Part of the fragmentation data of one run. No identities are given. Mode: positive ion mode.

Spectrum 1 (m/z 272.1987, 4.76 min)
130.0673: 9
146.0620: 16
147.0757: 14
159.0702: 49
160.0843: 10
168.0860: 8
172.0787: 44
172.9597: 6
174.0595: 7
175.0629: 19
184.0761: 48
185.0828: 31
186.0567: 18
187.0868: 9
188.0768: 15
199.0928: 7
202.0843: 12
228.1505: 9
270.1870: 50
272.2002: 100

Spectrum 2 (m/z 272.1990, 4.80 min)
145.0498: 8
159.0679: 21
159.1881: 10
168.0825: 6
172.0809: 22
175.0671: 30
184.0761: 49
185.0826: 43
186.0552: 20
189.0862: 9
214.0939: 8
226.1619: 7
270.1860: 51
272.2020: 100

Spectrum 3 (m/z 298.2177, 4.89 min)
95.0466: 1
145.0501: 1
146.0605: 3
158.0700: 2
159.0684: 28
160.0725: 5
162.0560: 2
166.0643: 2
168.0813: 5
169.0875: 1
172.0771: 19
173.0808: 6
174.0670: 2
175.0619: 2
177.0408: 2
183.0638: 4
184.0752: 22
185.0814: 13
186.0873: 2
198.0921: 4
199.0965: 3
210.0912: 2
212.0964: 4
216.0973: 2
225.1188: 2
282.0398: 2
296.2045: 7
298.2180: 100

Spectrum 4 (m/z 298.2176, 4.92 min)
92.0630: 2
103.0499: 2
130.0645: 2
134.0224: 2
145.0500: 2
158.0601: 2
159.0691: 41
160.0696: 4
161.0838: 2
172.0754: 20
173.0875: 5
183.0665: 4
184.0766: 42
185.0821: 25
186.0895: 11
197.0780: 3
198.0911: 8
199.0974: 2
200.1106: 1
210.0926: 2
212.1056: 2
214.1154: 2
255.1906: 2
272.2148: 2
284.1954: 2
288.2824: 3
296.1983: 12
298.2173: 100

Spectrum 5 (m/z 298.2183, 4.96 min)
105.0326: 1
118.0592: 1
146.0573: 2
150.8721: 1
156.0834: 1
158.0618: 1
159.0699: 29
160.0729: 3
168.0818: 4
172.0752: 20
173.0839: 1
174.0967: 1
176.0734: 1
183.0681: 2
184.0770: 30
185.0827: 22
186.0877: 4
187.0934: 3
196.0826: 1
197.0835: 1
198.0942: 3
200.1010: 1
210.0905: 4
211.0981: 2
214.1246: 1
233.0482: 1
296.1996: 8
298.2174: 100

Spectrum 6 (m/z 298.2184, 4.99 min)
145.0515: 2
158.0613: 2
159.0694: 44
160.0750: 3
168.0802: 3
169.0796: 1
172.0760: 21
173.0821: 5
184.0762: 31
185.0829: 22
186.0885: 9
198.0915: 5
199.1037: 1
200.1042: 1
210.0942: 1
211.1001: 1
212.1075: 1
214.1227: 3
228.1367: 1
296.2041: 4
298.2165: 100

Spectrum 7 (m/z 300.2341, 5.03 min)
159.0687: 37
160.0715: 4
168.0802: 2
172.0768: 14
173.0824: 4
174.0848: 1
184.0771: 20
185.0841: 14
186.0895: 7
187.0961: 2
198.0917: 3
214.1212: 1
298.2181: 53
300.2343: 100

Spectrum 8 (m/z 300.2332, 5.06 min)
158.0629: 1
159.0695: 27
160.0734: 4
168.0806: 6
172.0761: 16
173.0800: 3
184.0760: 19
185.0814: 12
186.0901: 6
198.0913: 2
200.1001: 1
298.2176: 56
300.2326: 100

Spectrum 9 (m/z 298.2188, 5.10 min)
130.0618: 1
145.0500: 2
159.0688: 33
160.0713: 3
168.0829: 5
169.0840: 1
172.0764: 18
173.0826: 5
183.0701: 1
184.0765: 35
185.0839: 21
186.0889: 9
187.0964: 2
198.0916: 3
199.0963: 1
200.1030: 1
212.1066: 1
228.1386: 1
298.2180: 100

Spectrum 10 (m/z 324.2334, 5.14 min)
145.0500: 9
146.0188: 4
158.0755: 5
159.0697: 26
160.0759: 15
171.0707: 3
172.0745: 55
173.0811: 20
182.0969: 4
183.0615: 15
184.0751: 47
185.0854: 27
186.0884: 4
187.1022: 3
190.0430: 3
197.0836: 3
198.0921: 42
199.0964: 12
200.1106: 5
210.0898: 7
212.1112: 5
213.1093: 8
214.1281: 6
224.1061: 3
225.1136: 4
252.0743: 4
256.1726: 6
324.2331: 100

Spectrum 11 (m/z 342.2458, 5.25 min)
120.0551: 7
158.0635: 10
159.0679: 48
161.0739: 7
162.0585: 12
172.0758: 31
173.0728: 7
175.0601: 16
176.0689: 19
183.0742: 6
184.0719: 20
185.0782: 7
186.0955: 6
189.0864: 8
196.0826: 7
198.0881: 21
200.1015: 14
202.0899: 8
210.0922: 8
226.1238: 7
227.1313: 9
228.1314: 7
240.2251: 13
244.1350: 10
252.1387: 12
324.2299: 26
340.2316: 37
342.2430: 100

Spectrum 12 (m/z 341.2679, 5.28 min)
145.0654: 10
153.1293: 16
155.0103: 13
158.0614: 12
159.0692: 100
162.0525: 9
171.0707: 9
171.9973: 9
172.0767: 31
173.0814: 21
174.0345: 11
175.0665: 20
183.0682: 24
184.0747: 35
185.0850: 11
188.0624: 11
196.0774: 9
198.0924: 18
200.1062: 11
214.1154: 11
216.1159: 11
222.1068: 9
223.1054: 9
230.1190: 13
240.1165: 11
254.2445: 11
271.0697: 11
322.2115: 11

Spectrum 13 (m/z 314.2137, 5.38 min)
132.0299: 7
146.0637: 19
146.1187: 7
147.0655: 6
148.0744: 5
155.0734: 7
159.0673: 12
161.0995: 4
167.2158: 8
175.0654: 35
176.0617: 8
183.0697: 5
184.0771: 17
185.0759: 4
186.0714: 14
188.0686: 16
189.0735: 13
197.1279: 4
198.0866: 18
200.0708: 5
202.0986: 5
231.8233: 8
263.1213: 6
269.2148: 4
283.0354: 6
296.1920: 6
312.2188: 7
314.2154: 100

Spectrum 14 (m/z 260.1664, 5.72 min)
129.0515: 7
146.0609: 7
147.0678: 9
174.0509: 9
175.0641: 38
176.0701: 10
186.0569: 5
187.0636: 6
188.0707: 10
192.0600: 7
201.1121: 9
202.0804: 7
244.1724: 13
245.1831: 13
258.1410: 7
260.1680: 100

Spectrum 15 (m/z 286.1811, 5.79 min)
120.0828: 4
130.0672: 5
146.0607: 7
147.0679: 6
158.0642: 4
159.0594: 4
160.0819: 5
161.0511: 9
162.0579: 8
174.0557: 5
174.9519: 3
175.0614: 49
176.0665: 15
186.0572: 61
186.2104: 4
187.0547: 12
188.0700: 12
189.0809: 12
198.0956: 8
199.0927: 5
200.0741: 10
201.0761: 3
202.0820: 8
203.0967: 4
244.1406: 6
270.1884: 5
284.3288: 5
286.1840: 100

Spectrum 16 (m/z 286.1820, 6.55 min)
132.0813: 6
133.0500: 5
146.0597: 14
147.0696: 11
158.0643: 6
172.0723: 8
174.0560: 6
175.0649: 58
177.0745: 7
178.0767: 4
186.0590: 52
188.0699: 19
200.0794: 5
201.0763: 8
202.0836: 19
226.0810: 7
240.1459: 7
240.2348: 5
268.1652: 7
269.1210: 7
284.2949: 24
286.1783: 100

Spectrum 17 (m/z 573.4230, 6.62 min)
175.0615: 40
176.0749: 70
200.0831: 49
225.1182: 43
244.1726: 51
260.1933: 47
261.1916: 47
270.1867: 100
272.2142: 57
286.1806: 70
287.1850: 38
288.2037: 87
298.2060: 60
312.3001: 43
327.1147: 53
332.1137: 77
408.2924: 43
499.3409: 60
533.3873: 64

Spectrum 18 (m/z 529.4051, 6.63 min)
175.1543: 7
211.0761: 15
216.0686: 9
244.1726: 6
259.1662: 10
271.1531: 14
272.2037: 7
311.2310: 7
426.3774: 7
444.2227: 7
512.9777: 11
526.3205: 7
529.4068: 100

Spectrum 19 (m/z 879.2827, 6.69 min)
116.0539: 7
128.1431: 4
172.1163: 23
173.1194: 5
268.0220: 3
286.0370: 3
288.0360: 2
471.1031: 100
472.1056: 24
473.0989: 41
474.1082: 6
475.0978: 3

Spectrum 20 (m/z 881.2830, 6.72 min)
116.0553: 8
172.1165: 29
173.1182: 5
268.0288: 2
286.0359: 3
471.1053: 100
472.1061: 28
473.1038: 59
474.1053: 13
475.0969: 5

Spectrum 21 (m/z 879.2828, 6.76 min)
116.0526: 6
128.1484: 6
172.1169: 18
210.0776: 2
268.0246: 2
286.0352: 6
287.0500: 2
293.2711: 2
302.3453: 4
333.0327: 2
380.1525: 3
397.1609: 2
471.1024: 100
472.1116: 17
473.1006: 31
474.0984: 7
544.5157: 3
627.1060: 3

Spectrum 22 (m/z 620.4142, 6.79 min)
133.0866: 7
144.0765: 14
150.0588: 6
166.0886: 7
177.1422: 5
210.1141: 4
258.1411: 5
286.1861: 6
288.1979: 8
290.2004: 4
305.2031: 5
333.1716: 5
349.2057: 4
377.2120: 5
409.1428: 4
413.2788: 6
419.2347: 4
459.2730: 6
463.2428: 5
555.4260: 5
577.3134: 4
611.4024: 5
620.4086: 100

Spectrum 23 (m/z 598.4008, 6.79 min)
102.0686: 8
144.0841: 9
147.1143: 5
175.0615: 6
177.1082: 6
224.2106: 4
237.1131: 6
266.2010: 5
286.1753: 6
314.2066: 6
323.1840: 4
349.1223: 6
394.2356: 6
421.2338: 8
439.2393: 5
493.2918: 4
535.3321: 5
577.4972: 6
581.3481: 5
595.4327: 4
595.7282: 4
596.2914: 40
596.5136: 4
596.6680: 4
598.3992: 100

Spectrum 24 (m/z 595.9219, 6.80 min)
89.0606: 48
97.0954: 70
122.0605: 76
144.0755: 100
166.0886: 89
260.1727: 70
261.2224: 41
270.1883: 52
282.1890: 57
283.2607: 65
327.2069: 41
331.1735: 46
398.9066: 43
414.2772: 41
435.2144: 50
457.2946: 41
472.0642: 48
479.2231: 76
497.2778: 72
527.4421: 48
569.3098: 39

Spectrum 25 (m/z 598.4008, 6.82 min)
89.0545: 13
133.0865: 7
188.0969: 10
261.1811: 6
331.1733: 7
334.1843: 8
377.2280: 4
383.2520: 8
396.3770: 7
420.2399: 7
441.3120: 10
470.3759: 9
479.2646: 6
497.2695: 7
499.3405: 5
525.2776: 5
558.0876: 7
564.4750: 9
572.4228: 7
595.2457: 8
596.2991: 63
598.4003: 100

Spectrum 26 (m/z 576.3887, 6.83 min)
73.0647: 6
102.0685: 7
116.0111: 4
144.0840: 9
147.1219: 4
177.1143: 6
283.1747: 4
291.1130: 4
307.0730: 4
347.1654: 4
348.1819: 5
361.1451: 6
363.8634: 4
389.1265: 5
403.2463: 4
441.8880: 5
446.1790: 3
488.1802: 5
516.3320: 6
526.6955: 5
535.3613: 4
537.2949: 3
543.2654: 8
554.4196: 4
576.3809: 100

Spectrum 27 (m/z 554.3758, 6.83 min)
133.0939: 6
177.1081: 5
261.1399: 4
288.1950: 4
313.2806: 6
384.7634: 6
421.2204: 5
509.3459: 6
510.3102: 4
511.4195: 3
525.2922: 3
551.3958: 17
551.6282: 7
552.3876: 4
554.3760: 100

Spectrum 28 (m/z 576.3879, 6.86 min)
71.0846: 7
85.1000: 6
89.0634: 6
95.0837: 6
122.0676: 5
134.0886: 8
172.0723: 5
177.1116: 7
239.1198: 6
248.0424: 5
253.1174: 5
261.0991: 8
272.1619: 5
284.1736: 6
284.2703: 7
289.1593: 8
326.3546: 5
333.1902: 5
342.0961: 7
377.2160: 7
456.3278: 8
492.4434: 6
514.3217: 7
537.3287: 5
569.3171: 5
573.3951: 6
574.3544: 6
576.3862: 100

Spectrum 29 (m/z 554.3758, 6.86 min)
133.0794: 6
139.1092: 5
172.1058: 4
177.1132: 6
183.1476: 6
211.0948: 6
239.1395: 4
255.1598: 4
270.1781: 5
272.1934: 5
281.0555: 4
285.2491: 5
309.1993: 4
341.2949: 6
385.9276: 5
429.3046: 6
440.1888: 6
441.1655: 4
462.2561: 5
482.2702: 5
525.3674: 6
537.3550: 4
539.4255: 6
541.4258: 4
545.3780: 5
551.4169: 4
552.3935: 4
554.3716: 100

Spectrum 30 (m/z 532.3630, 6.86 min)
92.0751: 4
119.0932: 5
155.0816: 6
199.0928: 4
223.1294: 5
234.1001: 7
256.1279: 5
266.1805: 5
274.1317: 5
276.1617: 6
283.1859: 4
425.3650: 5
474.9496: 5
487.3365: 5
517.3472: 4
525.2875: 5
529.4420: 6
532.3572: 100

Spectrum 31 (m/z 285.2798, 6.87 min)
118.0660: 5
121.0487: 8
133.0573: 6
146.0649: 11
147.0650: 11
158.0643: 15
159.0739: 5
160.0740: 5
168.0743: 6
174.0629: 11
175.0614: 96
184.0717: 6
186.0579: 100
187.0642: 8
188.0686: 29
189.0794: 18
192.0603: 7
197.9613: 8
200.0784: 7
200.2366: 7
202.0808: 6
203.0878: 10
214.0872: 11
217.1007: 6
243.1381: 7
279.1141: 7

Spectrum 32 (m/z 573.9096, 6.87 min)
149.1313: 70
177.1084: 85
178.1107: 48
188.1059: 65
214.1432: 90
219.1717: 55
276.1605: 90
283.1752: 50
284.1306: 60
286.1867: 50
287.1841: 50
288.2063: 50
289.1701: 52
318.1964: 50
334.2082: 75
356.2567: 58
400.2193: 50
403.2086: 70
441.2994: 52
446.2405: 70
462.2287: 52
514.3651: 73
525.2854: 60
525.4391: 50
530.4037: 60
534.3303: 55
539.2626: 83
572.3792: 100

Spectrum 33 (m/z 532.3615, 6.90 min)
144.0154: 9
144.0766: 10
146.0957: 10
161.0997: 7
162.0557: 9
177.1107: 10
193.1926: 9
229.1529: 6
237.0839: 6
247.0496: 6
251.1539: 6
258.1208: 6
273.1301: 8
358.2686: 6
361.1907: 7
402.1597: 6
418.2177: 6
461.4479: 6
473.3396: 5
529.4353: 8
530.4175: 4
532.3611: 100

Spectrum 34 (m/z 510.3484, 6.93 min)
116.0592: 6
144.0842: 7
155.1132: 8
166.0968: 9
175.0615: 5
248.1728: 6
255.2003: 7
308.1577: 5
313.3260: 5
367.0928: 6
425.3384: 5
443.2964: 6
467.3401: 7
507.3042: 8
508.3112: 7
508.4587: 5
510.3458: 100

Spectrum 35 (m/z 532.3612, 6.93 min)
134.0885: 6
176.0750: 10
260.1420: 7
263.1318: 8
273.1404: 10
292.1038: 6
321.1935: 7
347.1720: 9
418.2305: 6
427.3125: 8
472.3275: 12
523.2641: 6
529.3653: 9
530.4098: 10
532.3608: 100

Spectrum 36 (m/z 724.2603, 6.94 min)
226.9486: 3
279.1135: 4
282.7140: 3
312.7509: 3
319.1520: 2
333.0383: 2
335.0105: 3
349.0605: 3
359.0505: 5
369.0772: 4
397.1010: 3
399.0744: 5
415.1026: 8
416.1188: 3
433.1159: 3
549.2301: 3
597.4097: 2
627.1629: 3
628.1660: 3
667.1980: 8
668.2004: 6
669.2125: 7
683.2327: 100
684.2388: 25
685.2310: 30
686.2393: 14
721.3593: 7
722.3585: 5

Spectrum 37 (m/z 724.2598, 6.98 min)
279.1185: 4
292.9874: 4
298.2256: 4
335.1710: 5
359.0411: 7
371.0487: 4
381.0670: 5
387.1010: 4
399.0714: 6
401.0746: 4
415.1074: 12
417.1078: 5
488.9707: 4
493.1410: 8
495.0641: 5
563.3113: 4
606.2611: 5
611.1163: 4
642.9426: 4
667.2029: 21
668.2017: 9
669.2040: 11
683.2307: 100
684.2352: 31
685.2340: 43
685.4310: 4
721.3463: 9
722.3485: 6

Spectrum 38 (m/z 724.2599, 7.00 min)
241.1906: 5
333.0368: 9
338.3484: 3
343.0164: 3
349.0719: 3
359.0457: 7
360.0553: 5
361.0541: 4
381.0685: 5
385.0884: 3
397.0997: 3
399.0821: 3
403.1106: 5
404.6564: 3
415.1064: 11
417.1028: 6
433.1111: 3
549.2061: 3
550.2291: 4
627.1733: 7
667.2040: 18
668.2248: 4
669.2015: 5
683.2299: 100
684.2316: 22
685.2299: 43
686.2344: 10
708.2292: 3

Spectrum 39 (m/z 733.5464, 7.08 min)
99.1154: 6
128.1047: 4
277.1684: 3
311.1970: 4
314.2177: 8
330.3039: 3
338.3217: 3
392.7434: 4
393.3079: 10
394.3239: 7
395.1597: 4
395.3293: 9
397.3345: 4
398.3192: 9
399.3078: 5
407.2495: 3
548.3432: 4
673.3525: 4
729.3653: 4
730.9670: 6
733.5411: 100

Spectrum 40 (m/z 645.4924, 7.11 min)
97.1017: 2
276.9460: 1
283.2558: 2
287.1792: 1
288.2063: 1
307.1405: 1
312.3173: 1
428.2091: 1
474.2288: 1
596.3668: 2
601.3267: 1
643.4397: 1
643.5844: 1
645.4890: 100

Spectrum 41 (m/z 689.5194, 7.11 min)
176.0666: 4
260.1627: 10
263.1526: 5
284.1628: 7
342.7802: 4
422.2552: 4
520.3670: 6
660.4819: 5
686.4410: 4
689.5199: 100

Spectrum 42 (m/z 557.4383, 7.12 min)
174.0175: 3
184.0716: 3
224.0772: 3
240.2348: 2
254.0613: 2
261.0991: 4
272.1776: 2
274.1662: 2
291.2657: 2
331.1158: 3
415.2757: 3
424.7211: 3
466.3901: 5
479.6841: 2
554.3755: 3
554.8666: 4
555.4114: 3
557.4399: 100

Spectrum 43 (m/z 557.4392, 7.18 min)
123.1047: 6
161.1075: 12
173.1270: 8
200.0648: 7
272.1735: 8
274.1393: 9
276.1610: 6
284.1622: 8
286.1858: 7
288.1948: 9
299.9110: 7
300.1980: 7
302.1805: 6
351.1971: 5
372.0179: 7
405.3094: 10
445.2437: 6
489.3072: 8
537.3833: 5
554.4286: 6
555.4191: 6
555.5305: 9
557.4349: 100

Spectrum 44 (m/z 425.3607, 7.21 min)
161.1316: 4
188.0092: 4
193.1831: 4
246.1081: 4
300.2751: 3
311.1741: 3
357.1585: 4
365.2381: 3
367.2630: 4
391.2790: 4
393.2736: 4
407.2816: 2
408.2929: 13
414.2245: 3
423.3269: 47
425.3601: 100

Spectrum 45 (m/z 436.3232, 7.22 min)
197.0470: 1
262.2634: 1
267.2101: 1
335.3384: 1
338.2041: 1
351.2260: 1
364.2124: 1
380.2560: 12
381.2553: 3
404.0653: 1
405.2449: 1
406.2642: 4
407.2805: 1
408.1628: 2
420.2916: 1
421.2892: 3
433.8386: 1
436.3203: 100

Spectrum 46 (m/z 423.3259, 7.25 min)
233.2320: 5
298.0150: 4
366.2574: 5
391.2497: 6
392.2627: 4
393.2866: 4
394.2660: 6
407.2938: 14
421.3162: 4
423.3239: 100

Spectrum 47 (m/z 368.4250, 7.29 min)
112.0905: 8
156.1386: 7
162.1365: 5
202.0893: 5
231.2508: 6
271.2366: 4
284.2991: 19
285.2339: 5
285.2983: 10
286.2995: 3
366.3697: 10
368.4221: 100

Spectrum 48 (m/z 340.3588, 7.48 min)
88.0769: 12
93.0684: 5
97.0639: 8
98.1091: 7
102.0957: 6
151.1460: 4
181.1602: 7
201.2026: 4
208.1048: 5
219.2186: 5
256.2602: 4
257.2713: 4
321.1932: 5
340.3565: 100

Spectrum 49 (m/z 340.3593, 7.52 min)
88.0768: 8
97.0701: 5
111.0806: 8
153.1269: 18
197.0740: 6
241.1737: 7
256.2701: 7
303.3092: 5
322.3477: 8
340.3565: 100

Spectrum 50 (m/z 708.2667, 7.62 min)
260.1692: 5
280.1374: 6
293.0089: 6
299.0266: 15
315.0513: 15
317.0350: 17
383.0948: 20
385.0814: 10
387.0721: 6
415.1046: 15
417.1203: 7
421.0818: 7
423.0153: 8
433.1168: 11
479.0681: 7
481.0915: 7
569.2868: 6
611.1826: 7
651.2015: 9
652.2146: 8
653.2191: 13
667.2355: 100
668.2394: 37
668.7225: 6
669.2337: 74
669.7366: 6
670.2438: 19
671.2477: 7

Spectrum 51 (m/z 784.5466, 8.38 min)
122.0979: 100
123.0996: 10
124.0890: 18
272.0247: 2
495.2737: 4
496.2546: 3
551.3199: 4
607.3877: 6

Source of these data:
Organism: Pseudomonas aeruginosa
MS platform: microTOF LC
Strain: PA14
Genotype: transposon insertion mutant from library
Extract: ethyl acetate/methanol
Dataset: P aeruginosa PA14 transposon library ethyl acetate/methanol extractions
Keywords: proteomics
